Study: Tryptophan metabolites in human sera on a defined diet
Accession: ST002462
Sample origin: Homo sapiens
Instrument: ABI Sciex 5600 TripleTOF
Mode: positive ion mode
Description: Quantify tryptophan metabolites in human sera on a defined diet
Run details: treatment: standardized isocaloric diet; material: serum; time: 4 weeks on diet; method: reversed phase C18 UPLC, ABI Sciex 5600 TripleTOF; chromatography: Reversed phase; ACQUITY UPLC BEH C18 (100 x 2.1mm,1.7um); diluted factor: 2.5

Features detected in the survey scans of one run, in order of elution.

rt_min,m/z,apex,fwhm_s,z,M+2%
13.57,451.431,1.5e2,28,-,-
13.61,364.324,4.6e2,14,-,-
13.61,390.341,4.4e2,18,-,-
13.61,367.285,3.7e2,9,-,-
13.61,342.337,2.9e2,32,-,-
13.61,491.907,2.9e2,14,-,-
13.61,95.092,1.4e2,28,-,-
13.65,337.311,6.0e2,11,-,-
13.65,494.888,4.5e2,9,-,-
13.65,385.319,4.2e2,18,-,-
13.65,405.382,3.9e2,25,-,-
13.65,269.239,3.8e2,9,-,-
13.65,207.195,3.6e2,12,-,-
13.65,365.236,3.2e2,21,-,-
13.65,481.689,2.5e2,9,-,-
13.65,393.256,2.2e2,18,-,-
13.65,147.130,1.2e2,23,-,-
13.69,361.314,5.1e2,14,-,-
13.69,469.891,3.9e2,9,-,-
13.69,408.353,3.0e2,18,-,-
13.69,299.253,2.7e2,16,-,-
13.69,301.176,1.2e2,23,-,-
13.72,214.202,7.5e2,14,1,-
13.72,453.335,7.0e2,21,-,-
13.72,244.217,5.9e2,11,-,-
13.72,226.204,5.0e2,14,-,-
13.72,391.375,3.5e2,11,-,-
13.72,266.201,3.0e2,9,-,-
13.72,229.224,2.9e2,9,-,-
13.72,447.875,2.8e2,9,-,-
13.72,295.297,2.7e2,16,-,-
13.72,221.200,2.7e2,9,-,-
13.72,399.372,2.6e2,11,-,-
13.72,489.409,2.3e2,39,-,-
13.72,209.176,2.2e2,11,-,-
13.72,382.485,1.9e2,21,-,-
13.72,420.368,1.8e2,44,-,-
13.72,179.160,1.8e2,32,-,-
13.72,145.135,1.5e2,48,-,-
13.72,385.801,1.3e2,25,-,-
13.72,193.177,1.3e2,21,-,-
13.72,198.205,1.2e2,9,-,-
13.72,273.198,1.0e2,18,-,-
13.72,349.830,1.0e2,14,-,-
13.76,428.338,7.9e2,11,2,-
13.76,327.114,7.2e2,9,-,-
13.76,414.835,5.2e2,16,-,-
13.76,406.323,4.7e2,16,-,-
13.76,417.345,3.9e2,11,-,-
13.76,425.859,3.6e2,9,-,-
13.76,245.253,2.8e2,30,-,-
13.76,198.170,2.4e2,14,-,-
13.76,175.164,1.7e2,30,-,-
13.80,460.339,6.0e2,14,-,-
13.80,237.208,2.7e2,14,-,-
13.84,397.355,5.4e2,16,-,-
13.84,493.380,2.0e2,21,-,-
13.84,136.073,8.1e1,28,-,-
13.88,278.241,7.1e2,21,-,-
13.88,282.310,6.9e2,21,-,-
13.88,237.247,5.8e2,14,-,-
13.88,393.340,5.2e2,28,-,-
13.88,170.134,4.9e2,14,-,-
13.88,484.439,4.1e2,9,-,-
13.88,153.105,3.6e2,18,-,-
13.88,384.306,3.5e2,11,-,-
13.88,297.295,3.4e2,18,-,-
13.88,477.380,2.4e2,23,-,-
13.88,287.230,2.1e2,16,-,-
13.88,371.207,2.1e2,39,-,-
13.88,275.194,1.7e2,18,-,-
13.88,163.127,1.1e2,23,-,-
13.92,471.346,7.8e2,9,-,-
13.92,284.291,6.7e2,9,-,-
13.92,186.168,4.9e2,9,-,-
13.92,53.016,4.1e2,46,-,-
13.92,381.269,4.1e2,21,-,-
13.92,411.819,3.5e2,16,-,-
13.92,469.693,3.3e2,9,3,-
13.92,223.192,3.2e2,16,-,-
13.92,349.326,2.8e2,32,-,-
13.92,383.336,2.2e2,32,-,-
13.92,322.274,2.1e2,14,-,-
13.92,313.181,1.9e2,12,-,-
13.92,453.357,1.4e2,16,-,-
13.92,265.206,1.1e2,30,-,-
13.92,343.828,8.0e1,16,-,-
13.92,310.343,7.7e1,21,-,-
13.95,295.260,7.8e2,14,-,-
13.95,277.247,7.7e2,12,-,-
13.95,379.254,4.7e2,16,-,-
13.95,357.269,4.3e2,14,-,-
13.95,313.313,4.0e2,11,-,-
13.95,498.916,3.9e2,16,-,-
13.95,184.091,3.5e2,14,-,-
13.95,307.298,3.3e2,14,-,-
13.95,440.338,2.6e2,12,-,-
13.95,335.257,2.5e2,21,-,-
13.95,189.168,1.9e2,51,-,-
13.95,375.294,1.3e2,9,-,-
13.95,115.122,8.7e1,41,-,-
13.99,67.033,6.6e2,23,-,-
13.99,124.097,5.0e2,74,-,-
13.99,188.147,4.3e2,12,-,-
13.99,476.900,4.3e2,14,-,-
13.99,446.368,4.2e2,25,2,-
13.99,52.021,3.5e2,62,-,-
13.99,55.044,3.4e2,44,-,-
13.99,441.991,3.0e2,11,3,-
13.99,91.061,1.1e2,28,-,-
14.03,480.399,7.2e2,14,-,-
14.03,334.289,5.8e2,11,-,-
14.03,485.414,3.2e2,9,2,-
14.03,249.211,2.9e2,14,-,-
14.03,325.253,2.4e2,9,-,-
14.03,203.186,2.3e2,44,-,-
14.03,339.256,2.1e2,11,-,-
14.03,371.356,2.1e2,21,-,-
14.03,436.333,2.0e2,16,-,-
14.03,411.381,1.8e2,16,-,-
14.03,209.212,1.3e2,16,-,-
14.03,229.167,1.0e2,11,-,-
14.03,329.269,8.7e1,23,-,-
14.07,454.883,3.5e2,11,2,-
14.07,350.271,3.3e2,11,-,-
14.07,253.243,3.0e2,14,-,-
14.07,445.334,2.7e2,23,-,-
14.07,372.404,1.8e2,62,-,-
14.07,247.217,1.3e2,25,-,-
14.07,220.135,1.1e2,32,-,-
14.11,293.241,5.3e2,41,-,-
14.11,490.695,4.3e2,16,-,-
14.11,465.342,3.7e2,9,-,-
14.11,307.256,2.2e2,30,-,-
14.11,395.375,2.1e2,39,-,-
14.11,371.144,2.0e2,21,-,-
14.11,199.189,1.9e2,28,-,-
14.11,367.340,1.9e2,44,-,-
14.11,409.329,1.7e2,18,-,-
14.11,385.381,1.5e2,11,-,-
14.11,273.199,1.5e2,37,-,-
14.11,217.203,1.5e2,55,-,-
14.11,167.051,6.5e1,21,-,-
14.18,423.352,1.2e2,16,-,-
14.22,334.289,7.8e2,14,1,-
14.22,269.238,4.6e2,7,-,-
14.22,476.018,3.0e2,16,-,-
14.22,413.831,2.4e2,25,-,-
14.22,163.091,1.9e2,9,-,-
14.22,381.319,1.7e2,14,-,-
14.22,411.361,1.7e2,23,-,-
14.22,485.393,1.7e2,21,-,-
14.22,410.851,1.2e2,11,-,-
14.26,461.343,7.2e2,7,-,-
14.26,392.334,7.1e2,12,-,-
14.26,313.271,6.9e2,14,-,-
14.26,391.402,5.5e2,12,1,-
14.26,393.341,4.6e2,12,-,-
14.26,421.844,4.3e2,14,2,-
14.26,455.366,3.3e2,14,-,-
14.26,449.414,3.2e2,18,1,-
14.26,465.413,2.9e2,7,-,-
14.26,451.433,2.8e2,12,-,-
14.26,423.392,2.7e2,14,-,-
14.26,383.343,2.7e2,14,-,-
14.26,385.352,2.6e2,23,-,-
14.26,474.703,1.5e2,16,-,-
14.26,240.220,1.1e2,14,-,-
14.26,227.224,1.1e2,14,-,-
14.30,339.269,4.2e2,11,-,-
14.30,446.664,3.2e2,9,3,-
14.30,313.268,2.4e2,16,-,-
14.30,431.986,2.1e2,9,-,-
14.30,403.321,1.8e2,21,2,-
14.30,460.024,1.4e2,14,-,-
14.30,425.829,1.4e2,32,-,-
14.30,309.328,1.2e2,25,-,-
14.30,123.110,1.1e2,37,-,-
14.30,54.036,9.6e1,23,-,-
14.30,84.003,8.7e1,74,-,-
14.34,303.265,7.6e2,9,-,-
14.34,477.375,7.5e2,16,-,-
14.34,91.061,6.6e2,9,-,-
14.34,371.285,6.0e2,14,-,-
14.34,423.315,3.6e2,18,-,-
14.34,338.269,2.9e2,30,-,-
14.34,317.246,2.9e2,32,-,-
14.34,484.412,2.7e2,14,-,-
14.34,412.319,1.6e2,28,-,-
14.34,306.312,1.5e2,14,-,-
14.34,198.168,1.3e2,16,-,-
14.34,341.343,1.3e2,16,-,-
14.34,361.277,1.1e2,16,-,-
14.34,373.305,1.1e2,21,-,-
14.38,475.394,5.7e2,11,-,-
14.38,200.184,5.7e2,11,-,-
14.38,315.250,4.8e2,9,-,-
14.38,183.156,2.7e2,9,-,-
14.38,220.201,2.4e2,9,-,-
14.38,483.908,2.2e2,14,-,-
